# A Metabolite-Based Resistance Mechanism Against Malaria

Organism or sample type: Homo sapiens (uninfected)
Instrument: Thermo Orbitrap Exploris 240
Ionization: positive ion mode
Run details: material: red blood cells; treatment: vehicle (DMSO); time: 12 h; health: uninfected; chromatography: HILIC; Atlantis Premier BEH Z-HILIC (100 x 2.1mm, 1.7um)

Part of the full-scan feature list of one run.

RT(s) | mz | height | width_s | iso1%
923 | 796.6842 | 2.3e5 | 9 | -
923 | 723.0955 | 2.1e5 | 9 | -
923 | 896.2895 | 1.9e5 | 11 | -
923 | 755.0981 | 1.9e5 | 8 | -
923 | 758.4002 | 1.8e5 | 10 | -
923 | 756.3989 | 1.8e5 | 20 | -
923 | 837.8294 | 1.5e5 | 17 | -
923 | 765.2521 | 1.5e5 | 10 | -
923 | 839.2757 | 1.5e5 | 6 | -
923 | 795.0511 | 1.4e5 | 9 | -
923 | 795.1552 | 1.4e5 | 10 | -
923 | 757.9509 | 1.4e5 | 7 | -
923 | 839.9986 | 1.2e5 | 5 | -
923 | 836.6633 | 1.1e5 | 8 | -
924 | 796.2628 | 3.9e5 | 6 | -
924 | 793.8401 | 2.3e5 | 9 | -
924 | 846.6626 | 1.9e5 | 17 | -
924 | 794.2624 | 1.8e5 | 6 | -
924 | 758.2008 | 1.7e5 | 6 | -
924 | 845.9962 | 1.0e5 | 7 | -
925 | 840.0541 | 1.7e5 | 5 | -
925 | 888.9376 | 1.7e5 | 12 | -
925 | 772.5045 | 1.3e5 | 6 | -
925 | 892.1157 | 2.5e5 | 13 | -
925 | 844.8296 | 1.7e5 | 13 | -
925 | 756.6002 | 1.6e5 | 22 | -
926 | 847.1080 | 1.5e5 | 11 | -
927 | 798.2099 | 3.3e5 | 9 | -
927 | 756.5003 | 1.8e5 | 19 | -
927 | 894.4077 | 1.7e5 | 6 | -
927 | 886.5253 | 1.2e5 | 8 | -
928 | 844.7185 | 3.0e5 | 17 | -
928 | 837.8853 | 2.3e5 | 7 | -
929 | 796.0519 | 3.1e5 | 13 | -
929 | 793.2590 | 2.0e5 | 14 | -
929 | 799.8383 | 1.7e5 | 13 | -
929 | 889.0575 | 1.6e5 | 7 | -
930 | 794.5246 | 2.5e5 | 8 | -
930 | 893.7026 | 1.9e5 | 26 | -
930 | 847.0533 | 1.7e5 | 6 | -
930 | 839.7755 | 1.5e5 | 10 | -
930 | 836.3833 | 1.4e5 | 8 | -
930 | 888.8210 | 1.3e5 | 9 | -
931 | 850.5022 | 2.0e5 | 9 | -
931 | 688.5928 | 1.5e5 | 11 | -
931 | 889.4685 | 1.5e5 | 12 | -
931 | 845.6063 | 1.3e5 | 6 | -
931 | 801.3655 | 1.1e5 | 9 | -
931 | 88.5854 | 9.9e4 | 7 | -
931 | 93.4574 | 8.3e4 | 12 | -
932 | 721.4779 | 3.2e5 | 26 | -
932 | 896.4671 | 2.1e5 | 26 | -
932 | 890.1160 | 2.0e5 | 16 | -
932 | 845.0531 | 1.7e5 | 9 | -
932 | 801.4185 | 1.6e5 | 14 | -
932 | 850.1101 | 1.4e5 | 9 | -
933 | 795.9993 | 3.3e5 | 8 | -
933 | 896.6448 | 3.1e5 | 5 | -
933 | 844.7742 | 3.0e5 | 11 | -
933 | 756.9503 | 2.4e5 | 9 | -
933 | 805.8461 | 2.2e5 | 10 | -
933 | 799.7368 | 2.1e5 | 30 | -
933 | 794.1036 | 1.9e5 | 15 | -
933 | 760.0991 | 1.8e5 | 17 | -
933 | 797.8415 | 1.8e5 | 18 | -
933 | 858.3940 | 1.5e5 | 15 | -
933 | 759.1004 | 1.4e5 | 6 | -
933 | 894.4665 | 1.2e5 | 8 | -
934 | 840.1091 | 2.7e5 | 11 | -
934 | 64.0156 | 2.5e5 | 169 | -
934 | 802.0480 | 2.0e5 | 5 | -
934 | 756.2494 | 2.0e5 | 6 | -
934 | 794.2094 | 1.8e5 | 6 | -
934 | 804.5750 | 1.6e5 | 5 | -
934 | 839.2780 | 1.6e5 | 9 | 144
935 | 798.1574 | 2.9e5 | 28 | -
935 | 794.9453 | 2.7e5 | 11 | -
935 | 805.7926 | 2.7e5 | 15 | -
935 | 760.1996 | 2.6e5 | 5 | -
935 | 837.1078 | 2.6e5 | 18 | -
935 | 799.9962 | 2.5e5 | 18 | -
935 | 894.2304 | 2.4e5 | 22 | -
935 | 887.1726 | 2.2e5 | 11 | -
935 | 793.3117 | 2.0e5 | 5 | -
935 | 794.0508 | 2.0e5 | 12 | -
935 | 887.1154 | 1.9e5 | 14 | -
935 | 795.5264 | 1.5e5 | 17 | -
935 | 795.3154 | 1.5e5 | 7 | -
936 | 888.8800 | 2.0e5 | 11 | -
936 | 845.9413 | 2.0e5 | 11 | -
936 | 797.7361 | 1.8e5 | 15 | -
936 | 185.9830 | 4.2e5 | 117 | -
936 | 756.4995 | 3.1e5 | 14 | -
936 | 795.5778 | 3.1e5 | 11 | -
936 | 894.1710 | 2.8e5 | 16 | -
936 | 842.8318 | 2.5e5 | 6 | -
936 | 893.8175 | 2.2e5 | 12 | -
936 | 839.3336 | 2.1e5 | 6 | -
936 | 889.1154 | 2.0e5 | 7 | -
936 | 758.5998 | 2.0e5 | 9 | -
